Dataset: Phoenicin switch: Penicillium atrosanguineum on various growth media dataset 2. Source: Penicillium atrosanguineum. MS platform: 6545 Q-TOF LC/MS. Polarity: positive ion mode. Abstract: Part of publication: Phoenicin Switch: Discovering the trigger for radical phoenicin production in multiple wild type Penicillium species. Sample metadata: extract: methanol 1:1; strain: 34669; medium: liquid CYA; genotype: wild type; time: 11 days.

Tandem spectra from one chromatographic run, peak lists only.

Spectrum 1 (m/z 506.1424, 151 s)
Product m/z = 91.0536,107.0482,119.0490,148.0754,150.0912,151.0918,189.0565,203.0681,205.0492,229.0458,232.0951,272.1261,273.0911,283.0566,301.0715,313.0712,328.1128,356.1097
Abund = 51,627,129,115,999,63,60,80,70,48,110,74,50,69,71,77,162,118

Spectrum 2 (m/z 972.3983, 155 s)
Product m/z = 459.1655,476.1899,477.1760,478.1801,478.2213,496.2316,497.2336,972.4036
Abund = 212,48,999,42,146,965,57,32

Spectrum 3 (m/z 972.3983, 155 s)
Product m/z = 196.0951,255.1371,283.1336,301.1427,358.1634,397.1624,434.2329,441.1558,450.2245,459.1658,460.1696,460.2100,477.1765,477.3037,478.2212,496.2321
Abund = 90,62,87,66,51,32,36,48,30,999,55,183,771,55,495,452

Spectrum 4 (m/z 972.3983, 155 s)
Product m/z = 150.0912,196.0965,197.1061,199.1108,213.1013,227.1051,229.0598,245.1175,255.1357,271.1070,283.1309,397.1657,441.1557,459.1655,460.1689,460.2116,477.1753,478.2201
Abund = 125,268,113,162,508,183,193,97,89,398,224,210,229,999,128,167,92,93

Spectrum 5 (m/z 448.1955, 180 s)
Product m/z = 59.0559,81.0441,195.1049,204.0506,213.1126,215.0830,256.1282,261.0771,263.0909,276.0921,277.1057,289.0659,289.0931,290.0998,317.0853,318.0938,342.1088,348.1093
Abund = 307,505,257,519,606,270,409,934,999,360,690,973,580,380,661,300,421,596

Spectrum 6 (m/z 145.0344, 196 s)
Product m/z = 55.9334,62.9809,96.9592,103.9554,104.0084
Abund = 45,101,67,161,999

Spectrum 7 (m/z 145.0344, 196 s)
Product m/z = 55.9343,60.9864,62.9287,62.9812,84.9591,96.9596,103.9554,104.0084,104.9585
Abund = 68,54,286,999,32,38,51,630,32
